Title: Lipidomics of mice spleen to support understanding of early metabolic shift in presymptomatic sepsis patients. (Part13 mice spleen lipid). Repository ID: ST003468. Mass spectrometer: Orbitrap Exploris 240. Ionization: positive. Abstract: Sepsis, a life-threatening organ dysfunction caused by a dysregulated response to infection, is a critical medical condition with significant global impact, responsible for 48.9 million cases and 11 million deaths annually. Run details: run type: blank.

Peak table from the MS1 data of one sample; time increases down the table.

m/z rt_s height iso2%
1065.133 805 1.3e6 92
1140.247 805 7.6e5 -
937.127 805 5.1e5 -
794.313 805 4.9e5 -
1055.182 805 4.4e5 -
1043.774 805 4.4e5 -
882.324 805 3.8e5 -
904.676 805 3.8e5 -
734.123 805 3.7e5 -
996.939 805 3.6e5 -
805.268 805 2.6e5 -
616.463 805 2.0e5 -
800.268 806 1.3e6 61
938.126 806 5.5e5 -
1020.759 806 4.2e5 -
853.471 806 4.2e5 -
804.487 806 3.7e5 -
973.924 806 2.8e5 -
220.935 806 2.1e5 -
670.222 806 6.4e5 -
819.193 806 6.3e5 -
953.302 806 4.9e5 -
1032.169 806 4.1e5 -
1043.574 806 3.9e5 -
1032.366 806 3.7e5 -
1285.448 806 3.4e5 -
1299.961 806 3.2e5 -
1066.991 806 3.1e5 -
1285.701 806 3.0e5 -
1148.311 806 2.9e5 -
872.819 806 2.9e5 -
1179.195 806 2.6e5 -
1270.238 806 2.6e5 -
671.223 807 4.6e5 -
1034.380 807 3.4e5 -
1079.002 807 3.2e5 -
1329.483 807 3.0e5 -
1024.360 807 2.8e5 -
1090.010 807 2.7e5 -
1026.356 807 2.3e5 -
970.296 808 1.1e6 37
892.165 808 4.4e5 -
902.007 808 4.3e5 -
767.146 808 4.3e5 -
911.679 808 3.9e5 -
893.212 808 3.4e5 -
891.212 808 3.3e5 -
1078.601 808 3.2e5 -
1078.398 808 3.0e5 -
783.730 808 2.9e5 -
1343.492 808 2.2e5 -
1114.354 808 4.1e5 -
931.026 808 3.5e5 -
901.839 808 3.5e5 -
1101.817 808 3.5e5 -
892.213 808 3.4e5 -
1078.798 808 3.2e5 -
792.167 808 2.9e5 -
800.454 808 2.9e5 -
728.265 808 2.7e5 -
801.160 808 2.4e5 -
1089.807 808 2.3e5 -
1067.194 808 2.1e5 -
849.273 809 1.5e6 -
709.515 809 8.4e5 -
368.425 809 7.0e5 -
792.306 809 3.7e5 -
921.186 809 3.4e5 -
463.131 809 3.0e5 -
1113.427 809 3.0e5 -
930.859 809 2.9e5 -
1125.233 809 2.3e5 -
1155.182 810 4.6e5 -
1344.240 810 3.7e5 -
792.023 810 3.6e5 -
774.249 810 3.2e5 -
775.438 810 3.1e5 -
750.707 810 2.9e5 -
1113.624 810 2.6e5 -
388.255 810 2.5e5 -
902.669 810 2.3e5 -
1176.292 810 1.6e6 68
1118.222 810 1.6e6 99
1086.345 810 1.2e6 -
1085.346 810 1.0e6 -
1141.201 810 7.5e5 58
877.161 810 7.2e5 78
1175.284 810 7.1e5 -
1166.281 810 6.6e5 -
622.614 810 6.5e5 -
950.202 810 6.3e5 -
1156.186 810 5.8e5 57
985.370 810 3.7e5 -
852.268 810 3.7e5 -
800.599 810 3.6e5 -
783.873 810 3.5e5 -
940.701 810 3.5e5 -
1025.263 810 3.4e5 -
304.300 810 3.3e5 -
940.534 810 2.9e5 -
959.712 810 2.9e5 -
1161.266 810 2.7e5 -
1011.252 811 1.0e6 -
1010.251 811 7.1e5 -
802.248 811 4.9e5 -
803.249 811 4.2e5 -
1209.274 811 3.6e5 -
964.782 811 2.7e5 -
1208.276 811 2.7e5 -
361.366 811 2.6e5 -
825.188 811 2.4e5 -
704.212 811 1.8e5 -
1148.051 812 3.0e5 -
682.487 812 2.3e5 -
999.293 812 1.6e6 59
998.291 812 1.5e6 -
930.221 812 1.4e6 -
1222.249 812 5.1e5 -
1446.161 812 4.0e5 -
475.415 812 3.8e5 -
1193.240 812 3.6e5 -
1239.264 812 3.6e5 -
969.724 812 3.2e5 -
1269.239 812 2.6e5 -
825.331 812 2.1e5 -
1268.242 812 1.9e5 -
945.200 813 2.0e6 82
931.221 813 1.6e6 -
929.223 813 1.4e6 -
569.433 813 1.1e6 -
1284.275 813 5.8e5 -
950.285 813 4.4e5 -
1340.335 813 3.4e5 -
1297.345 813 3.0e5 -
1226.248 813 2.5e5 -
1201.178 813 2.4e5 -
1347.239 813 2.2e5 -
1386.194 814 7.1e5 -
686.440 814 4.4e5 -
468.390 814 3.8e5 -
628.195 814 3.6e5 -
610.184 814 3.4e5 -
295.957 814 2.5e5 -
909.281 814 2.2e6 -
908.276 814 2.1e6 -
1115.313 814 1.2e6 -
1009.165 815 1.8e6 -
890.233 815 1.5e6 -
1017.263 815 1.4e6 -
1007.344 815 1.3e6 -
1165.283 815 1.2e6 -
877.159 815 9.3e5 -
951.288 815 7.0e5 -
1140.252 816 9.2e5 -
227.447 816 6.2e5 -
429.089 817 1.9e6 -
225.043 817 1.5e6 -
371.101 817 1.5e6 -
286.827 817 1.4e6 -
1161.341 817 1.4e6 -
1131.305 817 1.3e6 -
1370.363 817 1.1e6 -
1133.296 818 2.0e6 -
286.587 818 1.6e6 -
286.577 818 1.4e6 -
227.452 818 1.3e6 -
308.025 818 1.2e6 -
287.336 818 1.1e6 -
445.120 818 9.5e5 -
696.240 819 1.6e6 -
817.194 820 2.3e6 -
982.332 820 2.2e6 -
818.194 820 2.2e6 -
953.302 820 1.8e6 58
1297.344 820 1.1e6 -
889.234 820 1.1e6 -
931.223 820 9.5e5 -
1157.183 820 7.2e5 -
1300.339 820 6.5e5 -
1162.280 820 2.2e6 102
1176.290 820 1.8e6 89
1118.225 820 1.6e6 89
693.564 820 1.0e6 -
1141.206 820 9.3e5 -
1175.284 820 8.6e5 -
998.289 820 8.2e5 96
688.609 820 6.4e5 -
313.274 820 5.7e5 -
1025.363 820 5.4e5 -
1160.265 820 3.7e5 -
708.512 821 1.9e6 -
659.484 821 7.0e5 -
653.466 821 5.2e5 -
1117.229 821 4.8e5 -
665.460 821 4.4e5 -
702.214 821 3.7e5 -
554.176 821 3.4e5 -
1212.272 821 3.4e5 -
1104.192 821 3.2e5 -
1265.342 821 2.9e5 -
625.237 821 2.1e5 -
1132.272 821 1.9e6 -
1084.343 821 5.3e5 67
1207.296 821 4.4e5 -
1239.265 821 2.3e5 -
722.528 822 1.6e6 -
1268.250 822 6.1e5 74
1430.238 822 5.8e5 51
1401.302 822 2.7e5 -
371.241 822 2.6e5 -
1326.313 822 2.2e5 -
1414.222 823 5.2e5 -
1428.238 823 4.8e5 -
440.358 823 2.2e5 -
344.228 823 1.8e5 -
1375.356 823 1.7e5 -
1117.353 824 3.0e5 -
950.324 825 1.5e6 -
1324.173 825 1.0e6 89
1338.189 825 7.5e5 -
1319.073 825 2.8e5 -
1256.194 825 1.5e5 -
964.338 825 8.0e5 -
978.354 825 7.0e5 -
804.489 825 3.0e5 -
228.105 825 2.9e5 -
696.650 825 2.2e5 -
227.450 825 1.9e5 -
447.346 825 1.5e5 -
350.892 825 1.5e5 -
908.280 826 1.2e6 -
909.280 826 1.2e6 43
1446.160 826 1.1e6 -
1208.283 826 7.1e5 -
514.395 826 2.2e5 -
1026.285 826 1.9e5 -
1046.215 826 1.5e5 -
929.223 827 2.3e6 -
931.222 827 2.2e6 30
693.564 827 1.7e6 -
1195.315 827 9.9e5 -
653.571 827 5.7e5 -
1188.343 827 3.8e5 -
1264.346 827 2.4e5 -
744.672 827 2.3e5 -
687.443 827 1.9e5 -
1132.273 827 2.0e6 -
688.609 827 1.7e6 -
1268.201 827 1.1e6 -
817.193 827 7.6e5 -
818.193 827 7.1e5 48
1023.218 827 6.6e5 109
950.282 827 4.3e5 -
848.273 827 3.7e5 -
939.291 827 2.5e5 -
452.395 827 2.3e5 -
639.659 827 2.2e5 -
851.258 827 1.7e5 -
408.368 827 1.5e5 -
746.326 828 6.2e5 -
951.283 828 5.5e5 -
751.561 828 4.3e5 -
1461.212 828 3.0e5 -
764.640 828 2.6e5 -
1118.866 828 1.9e5 -
630.193 828 1.6e5 -
1114.316 829 9.3e5 -
1224.329 829 4.3e5 -
1087.282 829 4.0e5 60
893.214 829 3.5e5 -
1100.299 829 3.2e5 -
730.352 829 3.1e5 -
848.718 829 2.8e5 -
1347.238 829 3.9e5 -
790.656 829 3.6e5 -
558.421 829 2.4e5 -
965.785 829 1.6e5 -
658.510 829 1.5e5 -
710.518 830 2.7e5 -
1373.360 830 2.4e5 -
782.084 830 2.3e5 -
1371.163 831 8.5e5 82
389.397 831 6.2e5 -
1197.140 831 5.6e5 -
1370.165 831 5.5e5 -
1042.227 831 5.0e5 85
696.240 831 4.9e5 -
697.240 831 4.9e5 -
1426.225 831 4.3e5 -
684.204 831 4.1e5 -
1192.238 831 2.8e5 -
1371.362 831 2.7e5 -
1462.213 831 2.3e5 81
1417.221 831 2.3e5 -
1218.256 831 2.0e6 -
1079.290 831 2.0e6 -
1143.223 831 1.9e6 62
1142.221 831 1.7e6 -
1257.106 831 1.2e6 -
1104.316 831 9.8e5 -
1102.316 831 9.7e5 -
1040.255 831 6.7e5 -
1039.250 831 6.3e5 -
1263.191 831 6.0e5 -
1245.124 831 5.7e5 -
1202.226 831 5.5e5 -
951.197 831 4.8e5 -
1262.193 831 4.3e5 -
1308.252 831 3.7e5 -
1083.185 831 3.0e5 -
1306.253 831 2.8e5 -
1096.217 831 2.8e5 -
1247.289 831 2.5e5 90
536.166 831 2.5e5 -
760.463 831 2.0e5 -
936.750 831 1.7e5 -
1159.363 832 7.9e5 64
1322.328 832 4.0e5 -
628.551 832 3.4e5 -
922.770 832 2.9e5 -
1081.238 832 2.9e5 -
220.935 832 2.7e5 -
1348.237 832 2.6e5 -
242.121 832 2.1e5 -
520.332 832 1.8e5 -
1445.382 833 1.9e6 77
1269.264 833 1.6e6 -
1444.381 833 1.2e6 -
1287.271 833 7.8e5 -
1324.323 833 6.6e5 -
1271.258 833 6.3e5 -
703.215 833 2.8e5 -
432.280 833 2.7e5 -
1045.328 833 2.3e5 -
556.442 833 2.3e5 -
496.421 833 2.1e5 -
640.588 833 1.8e5 -
737.503 833 1.8e5 -
788.481 833 1.5e5 -
1054.221 833 1.5e6 85
1068.241 833 1.1e6 97
701.409 833 5.6e5 -
1052.209 833 5.4e5 -
610.184 833 3.8e5 -
1193.239 833 3.0e5 -
950.803 833 3.0e5 -
549.507 833 1.9e5 -
750.559 834 5.8e5 -
1209.275 834 4.4e5 -
1283.302 834 2.3e5 -
664.458 835 1.6e6 -
1158.362 835 6.2e5 -
764.574 836 1.5e6 -
1205.326 837 2.2e6 77
1163.286 837 2.1e6 53
355.070 837 2.1e6 -
299.062 837 2.1e6 -
268.978 837 2.0e6 -
1185.310 837 2.0e6 -
1102.318 837 1.4e6 -
1157.183 837 1.3e6 -
429.089 837 1.2e6 -
305.332 837 1.1e6 -
305.081 837 1.0e6 -
305.591 837 1.0e6 -
305.091 837 9.9e5 -
305.580 837 9.5e5 -
225.043 837 9.1e5 -
1372.363 837 9.0e5 -
305.342 837 8.9e5 -
1120.319 837 6.1e5 -
1367.260 837 1.8e6 -
285.010 837 1.8e6 -
1162.284 837 1.7e6 -
1140.211 837 1.5e6 -
227.452 837 1.1e6 -
1086.321 837 1.0e6 -
1234.356 837 9.3e5 91
1448.256 837 7.6e5 -
281.051 837 6.1e5 -
1446.256 838 2.0e6 -
1366.258 838 1.3e6 -
1342.334 838 1.1e6 -
356.070 838 9.2e5 -
1332.224 839 2.0e6 -
1242.170 839 1.5e6 -
1252.224 839 8.2e5 -
1156.181 839 6.2e5 -
1442.257 839 2.1e6 -
936.306 839 2.1e6 86
982.296 839 1.9e6 -
999.289 839 1.8e6 -
1279.226 839 1.5e6 88
1085.380 839 1.4e6 -
1264.207 839 1.2e6 -
964.254 839 9.3e5 52
963.251 839 8.6e5 -
1341.337 839 8.2e5 -
1323.325 840 2.1e6 79
1391.191 840 2.1e6 31
